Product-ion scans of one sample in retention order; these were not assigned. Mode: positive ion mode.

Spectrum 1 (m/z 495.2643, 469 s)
157.0842 [16%]
178.9987 [19%]
184.0724 [44%]
187.1067 [21%]
199.0068 [17%]
218.9757 [14%]
223.1223 [25%]
233.0059 [17%]
239.1060 [22%]
250.0999 [17%]
252.2329 [17%]
277.1838 [13%]
283.1246 [15%]
298.1587 [21%]
306.1357 [31%]
307.1080 [17%]
316.9140 [22%]
357.0277 [15%]
363.2419 [13%]
404.9412 [17%]
406.9137 [17%]
416.9144 [13%]
420.2456 [28%]
422.9579 [15%]
423.2406 [15%]
433.3274 [18%]
441.2049 [21%]
452.3029 [19%]
459.3954 [15%]
463.5139 [14%]
477.5048 [17%]
478.4365 [16%]
479.3674 [13%]
481.0172 [17%]
493.3476 [37%]
495.2574 [100%]

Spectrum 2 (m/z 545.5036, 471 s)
105.0014 [9%]
123.1175 [7%]
165.1614 [9%]
183.1739 [12%]
255.1951 [12%]
271.1747 [6%]
287.1690 [13%]
291.1985 [6%]
345.2124 [10%]
406.3637 [4%]
408.3806 [4%]
472.4173 [12%]
474.4341 [10%]
529.3945 [100%]
530.3922 [22%]
543.3311 [5%]
545.5040 [60%]

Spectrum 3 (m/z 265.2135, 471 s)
81.0674 [17%]
123.1180 [28%]
169.0775 [15%]
177.0907 [100%]
178.0880 [23%]
184.8908 [18%]
248.2348 [20%]
265.2162 [56%]

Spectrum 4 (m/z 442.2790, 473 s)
101.0736 [3%]
103.0527 [4%]
107.0490 [3%]
117.0973 [2%]
131.0639 [6%]
135.0419 [3%]
137.0401 [3%]
139.0228 [7%]
149.0302 [3%]
151.0183 [8%]
152.0532 [4%]
153.0532 [3%]
167.0215 [5%]
168.0496 [5%]
175.7843 [3%]
177.1250 [3%]
187.0244 [2%]
217.0448 [2%]
217.2059 [3%]
252.1010 [2%]
273.1691 [3%]
285.1630 [3%]
288.0877 [2%]
293.0979 [2%]
296.1381 [3%]
330.1619 [3%]
354.2932 [3%]
366.1904 [2%]
376.3947 [4%]
398.3550 [3%]
411.0486 [3%]
422.2904 [5%]
424.3335 [3%]
440.1892 [10%]
440.3256 [3%]
442.2777 [100%]

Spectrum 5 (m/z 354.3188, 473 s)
99.0502 [9%]
99.0806 [8%]
100.0849 [9%]
101.0428 [10%]
103.0454 [10%]
113.0808 [19%]
120.0876 [9%]
129.0741 [9%]
131.0878 [16%]
147.0784 [10%]
161.0967 [15%]
161.1430 [9%]
166.1308 [8%]
176.1212 [22%]
177.0939 [20%]
191.1773 [10%]
207.1767 [9%]
221.1913 [7%]
223.2045 [7%]
224.1817 [12%]
249.1818 [62%]
252.2822 [9%]
255.2257 [7%]
267.0509 [7%]
293.2783 [10%]
295.2845 [9%]
296.2706 [8%]
303.1769 [12%]
307.9794 [6%]
312.1710 [6%]
313.2921 [16%]
331.3035 [100%]
332.3022 [39%]
352.3200 [11%]
352.3570 [7%]
354.3149 [91%]

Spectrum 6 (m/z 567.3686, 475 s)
111.1217 [2%]
153.0669 [2%]
208.0557 [2%]
277.1766 [41%]
278.1850 [4%]
279.1880 [3%]
318.1996 [2%]
327.1607 [30%]
328.1663 [5%]
329.1603 [2%]
437.2306 [2%]
462.8177 [2%]
565.1574 [2%]
567.3683 [100%]

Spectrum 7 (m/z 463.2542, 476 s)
99.1192 [5%]
102.9856 [24%]
111.1204 [7%]
133.0810 [11%]
153.0439 [5%]
155.0146 [5%]
171.0483 [12%]
184.0764 [6%]
190.9824 [100%]
192.9818 [10%]
203.0156 [4%]
208.9940 [8%]
229.0125 [7%]
239.0854 [7%]
241.0723 [8%]
264.2003 [7%]
278.0452 [5%]
281.0421 [5%]
286.0152 [5%]
295.1971 [5%]
307.1665 [4%]
347.0263 [10%]
367.1823 [6%]
368.2010 [7%]
377.1786 [64%]
378.1845 [9%]
383.3341 [4%]
398.6655 [8%]
424.2879 [5%]
441.2824 [6%]
442.1944 [5%]
443.3808 [4%]
445.3591 [8%]
447.2237 [4%]
447.3115 [8%]
461.3553 [12%]

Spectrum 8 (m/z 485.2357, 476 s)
95.0179 [8%]
138.0053 [11%]
171.0169 [6%]
175.1473 [4%]
213.0593 [10%]
213.1475 [10%]
228.1414 [10%]
247.0151 [13%]
259.1598 [6%]
289.0137 [12%]
296.9297 [12%]
351.1005 [6%]
382.3162 [5%]
383.7292 [13%]
405.2685 [6%]
411.2709 [12%]
431.2842 [5%]
444.0131 [13%]
444.3159 [6%]
444.7724 [7%]
447.2895 [9%]
447.3975 [11%]
451.2447 [11%]
451.4413 [4%]
468.2905 [9%]
469.3535 [5%]
480.3800 [6%]
482.3004 [8%]
482.3651 [6%]
483.0070 [4%]
483.3036 [12%]
483.3342 [9%]
483.3731 [12%]
483.4388 [8%]
485.2386 [100%]

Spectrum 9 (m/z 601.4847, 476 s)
98.0710 [4%]
102.0719 [4%]
115.0738 [3%]
123.0812 [4%]
123.1193 [3%]
153.0524 [4%]
164.9831 [3%]
165.9854 [4%]
179.0027 [17%]
185.1137 [4%]
194.9939 [12%]
195.0287 [3%]
196.9730 [8%]
197.0118 [4%]
198.9965 [4%]
205.1461 [4%]
210.9855 [5%]
213.0033 [5%]
214.9747 [4%]
229.0014 [11%]
236.0182 [3%]
247.0088 [5%]
267.0851 [7%]
283.0844 [5%]
290.0381 [3%]
297.1069 [5%]
299.9469 [5%]
313.2718 [4%]
365.1839 [4%]
401.2536 [4%]
409.2355 [5%]
435.1974 [3%]
447.3091 [4%]
597.9484 [3%]
599.4450 [4%]
601.4857 [100%]

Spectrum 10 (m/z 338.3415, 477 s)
97.0643 [13%]
109.0979 [19%]
111.1238 [15%]
153.1933 [4%]
156.1385 [10%]
157.1611 [12%]
163.1501 [14%]
175.1294 [7%]
179.0814 [11%]
184.1422 [12%]
185.1882 [7%]
204.1780 [10%]
235.2433 [13%]
240.2256 [10%]
273.2833 [8%]
297.3312 [7%]
302.2889 [8%]
303.3087 [10%]
304.8401 [6%]
308.2963 [9%]
318.3047 [14%]
319.3004 [22%]
319.3448 [16%]
320.3091 [8%]
321.2918 [14%]
321.3174 [10%]
334.8206 [9%]
336.3348 [18%]
336.7173 [8%]
338.3446 [100%]

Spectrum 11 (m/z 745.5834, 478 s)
117.0909 [12%]
184.0721 [30%]
222.9774 [8%]
224.9885 [47%]
225.9908 [20%]
226.9831 [11%]
233.1758 [8%]
238.9671 [13%]
239.0039 [55%]
240.9814 [45%]
241.9828 [10%]
254.9633 [8%]
254.9986 [35%]
256.0011 [14%]
256.9843 [9%]
257.9646 [8%]
270.9963 [8%]
309.0818 [16%]
310.0848 [9%]
325.0774 [30%]
327.0981 [9%]
339.0905 [18%]
341.1179 [10%]
393.1697 [14%]
409.1710 [14%]
410.1684 [9%]
425.2093 [11%]
509.2962 [18%]
578.3635 [8%]
661.4404 [8%]
663.4646 [14%]
677.4865 [26%]
679.5089 [10%]
743.1334 [12%]
743.1808 [10%]
745.5800 [100%]

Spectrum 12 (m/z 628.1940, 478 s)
207.0308 [8%]
223.0637 [43%]
224.0627 [11%]
225.0427 [14%]
266.9979 [18%]
281.0514 [23%]
282.0516 [5%]
285.0096 [9%]
286.0115 [5%]
297.0840 [9%]
299.0625 [19%]
300.0629 [4%]
341.0215 [7%]
355.0695 [65%]
356.0719 [24%]
357.0670 [11%]
359.0288 [8%]
371.1003 [100%]
372.1017 [36%]
373.0986 [18%]
374.0939 [6%]
429.0867 [9%]
445.1191 [26%]
446.1205 [8%]
447.1183 [7%]

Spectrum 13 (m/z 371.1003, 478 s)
107.0872 [4%]
135.1168 [5%]
144.9838 [6%]
163.1522 [5%]
172.1225 [5%]
184.9736 [8%]
199.0718 [5%]
207.0350 [5%]
213.1923 [7%]
225.0447 [14%]
250.9670 [18%]
252.9728 [7%]
265.0164 [8%]
266.9968 [11%]
267.9966 [8%]
268.9807 [10%]
269.0348 [4%]
281.0509 [9%]
283.0249 [4%]
285.0124 [42%]
285.0767 [5%]
286.0032 [7%]
299.0611 [10%]
312.2490 [7%]
326.0331 [7%]
351.3031 [5%]
354.3351 [6%]
355.0667 [100%]
356.0705 [23%]
356.2748 [6%]
357.0710 [25%]
369.1821 [7%]
369.2260 [5%]
369.4280 [19%]
371.0991 [15%]

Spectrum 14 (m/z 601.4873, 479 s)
101.0605 [5%]
164.9828 [8%]
165.9881 [5%]
172.0133 [4%]
179.0020 [23%]
180.9819 [6%]
190.1132 [4%]
194.9961 [21%]
196.0110 [4%]
196.9803 [4%]
197.0085 [10%]
198.9950 [5%]
210.9917 [10%]
213.0084 [20%]
214.9884 [4%]
229.0047 [7%]
249.0590 [4%]
252.0159 [4%]
263.0969 [7%]
267.0933 [4%]
274.1132 [4%]
282.1063 [6%]
296.9521 [4%]
297.1035 [5%]
311.2640 [5%]
337.1223 [5%]
357.0651 [5%]
426.3172 [4%]
435.2609 [6%]
519.8992 [4%]
598.7115 [4%]
599.3276 [5%]
599.4536 [11%]
599.5742 [7%]
599.6273 [4%]
601.4853 [100%]

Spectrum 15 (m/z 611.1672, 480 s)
207.0328 [11%]
223.0637 [52%]
224.0614 [16%]
225.0479 [16%]
265.0224 [6%]
266.9958 [24%]
267.9995 [7%]
268.9890 [8%]
281.0537 [13%]
285.0093 [24%]
286.0067 [4%]
287.0054 [4%]
298.0903 [4%]
299.0647 [13%]
341.0248 [10%]
342.0143 [6%]
355.0691 [82%]
356.0735 [37%]
357.0707 [6%]
358.0708 [8%]
359.0264 [11%]
371.1020 [100%]
372.1039 [37%]
373.0971 [16%]
374.0942 [5%]
429.0849 [10%]
431.0867 [5%]
445.1193 [30%]
446.1234 [7%]
447.1146 [6%]

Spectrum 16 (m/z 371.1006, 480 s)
104.9977 [15%]
113.0768 [17%]
133.9619 [13%]
148.1166 [12%]
187.0768 [11%]
225.0412 [7%]
239.2422 [13%]
249.9823 [17%]
255.1973 [12%]
256.2574 [12%]
267.0019 [25%]
268.9921 [7%]
271.1261 [6%]
281.0508 [7%]
282.0573 [9%]
285.0131 [63%]
286.0232 [15%]
287.0032 [7%]
290.0206 [9%]
299.0560 [20%]
308.0250 [17%]
326.0412 [7%]
327.0529 [11%]
331.2690 [14%]
336.9228 [13%]
355.0668 [100%]
356.0804 [31%]
357.0588 [19%]
359.9852 [10%]
363.0782 [9%]
364.7875 [19%]
368.2973 [8%]
369.2390 [13%]
369.2925 [42%]
369.3727 [14%]
369.4380 [24%]

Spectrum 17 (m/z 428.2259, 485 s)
91.0214 [9%]
123.1146 [9%]
127.0767 [9%]
144.9818 [11%]
146.9850 [11%]
151.1439 [11%]
153.0907 [9%]
154.1060 [14%]
167.0558 [8%]
171.0648 [9%]
175.0518 [12%]
175.1175 [14%]
179.1415 [11%]
180.9966 [8%]
190.9999 [14%]
205.0226 [10%]
205.0520 [10%]
219.2074 [9%]
247.0658 [8%]
257.2174 [13%]
259.0909 [12%]
275.2771 [10%]
282.1147 [10%]
284.2986 [8%]
287.1797 [9%]
305.1695 [11%]
313.1265 [9%]
320.1105 [8%]
329.2361 [9%]
336.3504 [10%]
339.3427 [9%]
345.1780 [12%]
387.2398 [10%]
398.2187 [10%]
407.3157 [9%]
428.2272 [100%]

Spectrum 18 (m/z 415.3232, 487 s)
89.9866 [12%]
93.0682 [13%]
113.0408 [12%]
116.0634 [10%]
120.9908 [15%]
124.0817 [12%]
125.1318 [15%]
141.0391 [9%]
159.0482 [8%]
165.1732 [15%]
169.0628 [16%]
179.1391 [30%]
201.1321 [14%]
207.0982 [10%]
212.1210 [7%]
229.1245 [19%]
257.0769 [10%]
269.2094 [13%]
273.1884 [15%]
291.1980 [23%]
292.2092 [13%]
311.2857 [13%]
313.2327 [16%]
320.2324 [13%]
329.1667 [9%]
330.1843 [6%]
331.1974 [11%]
334.2372 [8%]
373.3047 [9%]
374.3675 [8%]
397.3150 [17%]
397.3512 [6%]
398.3222 [7%]
400.2781 [16%]
413.2850 [38%]
415.3292 [100%]

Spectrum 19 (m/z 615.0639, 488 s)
75.0244 [24%]
93.0357 [12%]
118.0979 [13%]
135.0611 [100%]
154.0742 [23%]
176.0574 [11%]
176.0893 [30%]
179.0029 [12%]
183.1743 [13%]
185.1113 [15%]
193.1163 [25%]
197.0793 [55%]
215.0917 [47%]
216.0993 [16%]
285.9315 [11%]
391.3276 [12%]
415.2863 [11%]
437.3039 [11%]
478.9505 [15%]
503.2894 [11%]
537.0124 [64%]
538.0240 [23%]
538.1122 [13%]
538.9461 [13%]
539.0026 [42%]
555.0300 [36%]
559.0311 [11%]
579.4390 [14%]
583.0012 [22%]
599.0322 [97%]
600.0338 [73%]
601.0277 [36%]
613.3018 [14%]
613.3649 [11%]
613.4170 [12%]
615.0585 [11%]

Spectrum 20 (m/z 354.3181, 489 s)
77.0034 [6%]
85.1007 [5%]
95.0868 [6%]
99.0628 [16%]
101.0619 [12%]
111.1189 [12%]
117.0662 [7%]
129.0923 [7%]
139.0361 [4%]
140.9627 [8%]
141.0904 [8%]
147.0863 [25%]
177.0978 [8%]
187.1355 [5%]
223.0904 [7%]
265.1863 [9%]
277.2818 [6%]
299.0241 [4%]
301.2476 [4%]
303.3076 [4%]
313.2968 [24%]
315.2856 [6%]
331.3018 [77%]
332.3079 [27%]
333.3088 [6%]
336.2366 [8%]
354.3168 [100%]

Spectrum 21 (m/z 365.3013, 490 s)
95.0834 [5%]
100.1186 [6%]
101.0688 [8%]
109.1030 [9%]
125.0613 [5%]
135.1178 [3%]
140.1512 [7%]
153.1608 [7%]
167.1751 [5%]
184.0744 [4%]
196.0014 [5%]
196.9948 [6%]
225.1661 [6%]
226.9939 [6%]
233.1827 [5%]
253.2026 [5%]
265.2530 [8%]
276.1635 [3%]
281.0460 [8%]
282.1041 [5%]
301.0894 [4%]
324.2513 [9%]
324.3620 [10%]
338.3638 [2%]
363.1826 [8%]
363.2691 [5%]
363.3250 [8%]
365.3045 [100%]

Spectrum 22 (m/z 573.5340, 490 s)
95.0843 [6%]
99.0825 [4%]
101.0692 [15%]
101.0949 [5%]
102.9853 [4%]
109.0978 [5%]
123.1200 [7%]
168.1046 [5%]
169.0888 [4%]
173.1110 [4%]
176.0708 [5%]
198.9689 [5%]
214.9808 [4%]
238.9688 [7%]
331.1722 [8%]
331.2205 [4%]
369.0378 [4%]
405.2191 [4%]
407.3135 [4%]
423.0965 [4%]
445.3263 [4%]
451.2080 [5%]
459.3354 [5%]
498.3941 [5%]
500.4425 [18%]
501.4295 [4%]
515.3184 [4%]
527.9921 [7%]
531.4340 [4%]
535.3060 [4%]
561.3695 [4%]
570.3501 [4%]
570.3930 [10%]
571.3611 [6%]
571.5245 [8%]
573.5372 [100%]

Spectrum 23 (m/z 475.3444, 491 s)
104.9997 [33%]
107.0182 [4%]
111.1158 [12%]
121.0009 [4%]
123.0301 [5%]
127.1353 [4%]
173.0387 [6%]
178.1236 [4%]
179.0141 [4%]
195.0373 [5%]
239.1183 [6%]
249.0656 [50%]
250.0700 [13%]
251.0706 [6%]
252.0470 [5%]
262.1285 [5%]
289.1505 [5%]
305.1285 [63%]
306.1333 [17%]
345.2131 [6%]
361.1936 [100%]
362.1984 [31%]
363.1673 [5%]
363.1959 [7%]
397.3155 [4%]
417.2510 [59%]
417.3115 [5%]
418.2610 [14%]
419.2421 [6%]
433.3073 [5%]
457.3794 [9%]
473.3185 [66%]
475.3404 [32%]

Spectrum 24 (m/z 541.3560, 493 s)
83.0624 [6%]
149.0786 [5%]
151.0874 [5%]
153.0897 [5%]
165.0938 [6%]
175.1375 [6%]
185.1344 [7%]
227.0417 [10%]
231.0769 [5%]
249.0661 [15%]
282.0530 [6%]
305.1296 [38%]
306.1495 [6%]
307.1353 [6%]
361.1941 [62%]
362.1921 [11%]
375.0603 [5%]
411.1561 [6%]
412.3677 [5%]
417.2518 [28%]
418.1157 [6%]
418.2523 [7%]
439.2115 [8%]
457.3014 [6%]
462.2278 [5%]
473.3157 [54%]
474.3201 [13%]
496.3008 [10%]
497.2538 [5%]
497.3017 [23%]
497.3736 [6%]
498.3145 [5%]
538.3437 [7%]
538.8625 [6%]
539.4133 [5%]
541.3533 [100%]

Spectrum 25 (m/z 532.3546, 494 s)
249.0678 [24%]
250.0698 [7%]
305.1299 [28%]
306.1318 [9%]
361.1925 [80%]
362.1966 [21%]
401.2218 [11%]
402.2245 [4%]
417.2549 [42%]
418.2580 [12%]
457.2808 [5%]
473.3169 [100%]
474.3216 [27%]
495.2985 [8%]
513.3540 [7%]

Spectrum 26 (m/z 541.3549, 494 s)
151.0858 [20%]
163.0731 [19%]
167.0296 [28%]
177.0878 [25%]
185.2061 [19%]
195.1328 [24%]
207.0341 [21%]
219.0804 [19%]
224.0703 [19%]
225.0607 [20%]
227.0424 [18%]
239.0919 [27%]
243.1187 [20%]
243.1554 [17%]
255.9769 [22%]
282.2925 [21%]
284.2770 [22%]
298.0786 [21%]
301.0849 [19%]
305.1307 [43%]
326.1812 [16%]
362.1931 [22%]
417.2540 [24%]
443.3071 [32%]
459.3971 [18%]
473.3227 [100%]
477.3870 [17%]
496.3100 [19%]
498.2332 [17%]
499.3177 [25%]
525.3873 [18%]
538.3961 [18%]
538.5376 [17%]
539.2836 [16%]
539.5372 [33%]
541.3592 [99%]

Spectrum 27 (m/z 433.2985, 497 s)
95.0837 [14%]
98.0687 [11%]
161.0948 [12%]
164.9839 [49%]
175.1179 [25%]
179.0043 [33%]
180.0027 [10%]
180.9812 [21%]
181.9803 [14%]
193.0157 [11%]
194.2004 [12%]
194.9965 [11%]
197.0144 [10%]
198.9873 [13%]
202.0002 [18%]
205.1592 [12%]
210.9888 [10%]
214.9825 [12%]
224.0302 [16%]
224.9919 [19%]
229.0043 [24%]
232.0117 [10%]
238.0385 [12%]
250.0752 [14%]
293.7276 [15%]
311.2671 [11%]
326.1050 [13%]
375.2493 [11%]
395.2919 [11%]
406.8411 [11%]
411.8178 [11%]
415.1418 [20%]
431.1707 [21%]
431.2521 [11%]
431.3091 [10%]
433.2961 [100%]

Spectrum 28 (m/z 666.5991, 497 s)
121.0140 [13%]
137.0085 [10%]
153.0027 [12%]
171.0085 [11%]
373.2944 [9%]
374.2901 [7%]
391.3048 [32%]
392.3223 [5%]
643.5856 [100%]
644.5886 [54%]
645.5898 [17%]

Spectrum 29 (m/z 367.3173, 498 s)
111.1155 [2%]
137.1353 [1%]
139.1466 [2%]
141.1200 [2%]
165.1305 [2%]
181.1221 [1%]
183.1350 [1%]
194.9928 [2%]
201.1273 [2%]
205.1563 [2%]
209.2276 [2%]
223.1463 [1%]
231.0188 [1%]
265.2692 [1%]
322.3350 [1%]
325.2219 [1%]
332.3292 [1%]
333.3546 [1%]
347.2909 [1%]
347.3345 [1%]
365.1392 [2%]
365.2030 [1%]
365.2885 [1%]
365.3187 [2%]
367.3170 [100%]

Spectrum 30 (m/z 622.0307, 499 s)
113.0515 [5%]
133.0837 [3%]
137.0080 [5%]
153.0065 [7%]
227.9211 [4%]
246.9765 [3%]
247.9311 [4%]
251.1596 [5%]
253.9746 [3%]
269.2935 [3%]
285.0543 [3%]
285.2270 [4%]
290.9406 [4%]
291.2218 [3%]
311.9464 [8%]
312.3298 [6%]
313.9372 [4%]
336.9400 [4%]
353.9478 [3%]
368.2360 [5%]
370.3735 [4%]
391.3064 [5%]
393.9793 [9%]
394.1099 [3%]
396.4175 [4%]
402.0479 [4%]
475.9886 [7%]
477.9784 [3%]
478.9720 [5%]
529.3842 [4%]
540.0064 [11%]
564.5334 [3%]
596.5392 [3%]
619.6017 [6%]
620.4139 [4%]
622.0300 [100%]

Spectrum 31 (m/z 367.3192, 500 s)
97.0922 [15%]
111.1177 [16%]
125.1298 [14%]
181.0021 [11%]
182.9583 [3%]
197.0095 [16%]
201.1497 [18%]
213.0109 [11%]
222.2279 [12%]
289.1964 [9%]
295.2680 [12%]
321.1374 [7%]
322.3424 [9%]
325.8778 [6%]
326.3429 [8%]
330.3300 [16%]
334.3183 [10%]
347.3361 [25%]
351.3106 [11%]
365.1512 [10%]
365.1933 [22%]
365.3315 [19%]
365.3716 [28%]
367.3149 [100%]

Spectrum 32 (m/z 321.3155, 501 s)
95.0907 [13%]
104.9871 [6%]
109.0986 [11%]
133.0873 [12%]
141.1208 [13%]
149.0948 [8%]
209.1906 [8%]
221.2279 [9%]
258.8427 [6%]
303.2999 [6%]
304.2832 [11%]
321.3181 [100%]

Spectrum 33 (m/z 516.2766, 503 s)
127.1136 [14%]
153.0933 [15%]
156.1262 [17%]
167.0580 [18%]
184.0783 [19%]
194.0990 [13%]
199.1335 [21%]
211.1283 [16%]
221.1176 [14%]
247.1676 [18%]
253.1206 [11%]
260.1158 [13%]
261.0850 [15%]
267.0126 [12%]
279.0727 [15%]
282.0347 [18%]
325.2122 [14%]
330.2037 [19%]
341.9851 [13%]
347.1792 [17%]
363.1703 [11%]
375.9601 [15%]
401.2767 [18%]
417.2553 [12%]
418.2616 [12%]
441.4076 [12%]
443.2734 [11%]
457.3854 [10%]
498.3586 [12%]
499.3344 [11%]
499.3904 [12%]
501.4370 [12%]
513.3628 [31%]
514.2135 [12%]
514.3579 [35%]
516.2773 [100%]

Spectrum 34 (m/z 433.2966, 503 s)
95.0846 [6%]
113.1303 [11%]
114.1557 [8%]
138.9818 [6%]
143.1395 [7%]
155.0633 [7%]
164.9889 [6%]
173.1165 [6%]
179.0000 [26%]
180.0092 [6%]
180.9805 [11%]
181.9907 [7%]
182.9718 [10%]
186.9448 [7%]
194.9936 [6%]
196.9769 [8%]
197.0090 [10%]
198.0295 [6%]
198.9803 [7%]
210.9886 [10%]
213.0115 [9%]
223.0973 [7%]
230.9814 [8%]
233.0097 [6%]
238.0024 [7%]
239.0293 [6%]
247.0112 [6%]
248.9709 [6%]
257.2164 [11%]
268.0973 [6%]
289.1800 [6%]
339.3022 [6%]
340.1451 [7%]
359.2674 [6%]
375.3314 [5%]
433.3000 [100%]

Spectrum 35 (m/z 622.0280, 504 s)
121.0106 [4%]
121.1022 [4%]
167.9360 [3%]
185.9492 [4%]
193.1886 [4%]
201.9771 [4%]
209.0820 [4%]
227.9288 [8%]
245.9407 [6%]
254.9194 [7%]
267.9478 [4%]
280.2415 [3%]
284.0525 [3%]
285.9510 [3%]
287.9482 [3%]
290.9392 [4%]
311.9478 [3%]
319.1381 [3%]
319.1964 [3%]
336.9512 [5%]
351.9750 [3%]
352.9637 [3%]
393.9646 [5%]
413.9782 [3%]
485.4986 [3%]
488.3327 [4%]
494.0028 [3%]
508.3134 [3%]
519.9909 [3%]
540.0096 [7%]
558.0146 [5%]
619.3802 [5%]
619.4518 [3%]
619.5020 [3%]
619.6077 [4%]
622.0325 [100%]

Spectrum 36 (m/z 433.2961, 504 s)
89.0240 [7%]
105.0689 [7%]
136.0772 [10%]
154.9946 [8%]
156.1232 [9%]
164.9827 [11%]
169.1990 [9%]
173.0856 [7%]
178.9998 [16%]
180.9790 [12%]
180.9980 [11%]
194.9943 [15%]
195.1757 [12%]
209.0163 [8%]
210.9899 [11%]
212.9959 [7%]
228.9950 [13%]
249.0806 [7%]
253.0158 [8%]
264.0981 [7%]
267.0917 [13%]
282.1072 [9%]
290.0824 [8%]
307.2930 [8%]
322.1422 [8%]
331.2782 [7%]
335.9172 [11%]
366.9527 [9%]
366.9859 [8%]
367.2436 [7%]
413.3813 [10%]
415.0602 [8%]
430.4213 [7%]
431.2591 [8%]
431.3697 [8%]
433.2982 [100%]

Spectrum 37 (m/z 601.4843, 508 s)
164.9844 [6%]
165.9821 [1%]
166.9821 [2%]
177.0875 [1%]
179.0009 [21%]
180.0005 [4%]
180.9807 [4%]
185.1123 [1%]
194.9937 [9%]
195.9938 [2%]
196.9778 [3%]
197.0113 [9%]
197.9706 [1%]
198.0131 [3%]
198.9949 [2%]
207.0970 [2%]
210.9934 [7%]
211.9891 [2%]
213.0044 [5%]
214.9819 [3%]
215.9860 [2%]
229.0024 [9%]
229.9985 [2%]
236.0190 [2%]
247.0142 [2%]
249.0857 [2%]
252.0216 [2%]
265.0819 [2%]
267.0905 [8%]
283.0865 [3%]
284.0866 [2%]
297.0962 [2%]
435.2774 [2%]
599.3693 [2%]
599.5319 [2%]
601.4830 [100%]

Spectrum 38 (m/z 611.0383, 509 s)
83.0671 [25%]
117.0890 [20%]
135.0512 [43%]
157.0811 [17%]
167.0538 [35%]
167.1424 [23%]
175.1318 [36%]
207.0368 [18%]
214.0021 [19%]
224.9498 [20%]
228.9998 [23%]
246.2282 [17%]
257.0075 [18%]
257.2188 [17%]
265.2610 [19%]
270.9892 [21%]
301.2763 [20%]
309.3300 [17%]
321.2018 [22%]
322.2405 [18%]
338.3692 [23%]
342.3758 [18%]
401.0805 [17%]
401.2555 [21%]
424.2165 [20%]
433.3006 [19%]
433.4016 [22%]
478.9481 [20%]
490.4240 [17%]
507.9361 [17%]
522.9683 [40%]
523.9700 [28%]
529.3558 [19%]
552.2701 [21%]
570.9672 [18%]
611.0364 [100%]

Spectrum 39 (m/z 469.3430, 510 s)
139.0717 [4%]
165.1612 [4%]
187.1462 [5%]
189.0320 [6%]
201.1791 [4%]
245.0941 [22%]
301.1555 [100%]
302.1566 [24%]
461.7916 [5%]
469.3430 [92%]

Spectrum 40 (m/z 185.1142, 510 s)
117.9791 [5%]
145.9537 [8%]
156.1083 [7%]
158.1124 [7%]
161.9649 [6%]
185.1142 [100%]

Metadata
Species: Homo sapiens
Instrument: maXis
Sample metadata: method: C18 reverse phase, ESI positive, maXis; dentition stage: Mixed; material: saliva; clinical group: severe dental caries; extract: methanol-water (4:1)
Project: Children Saliva
Tags: Saliva Childhood Caries Health
Repository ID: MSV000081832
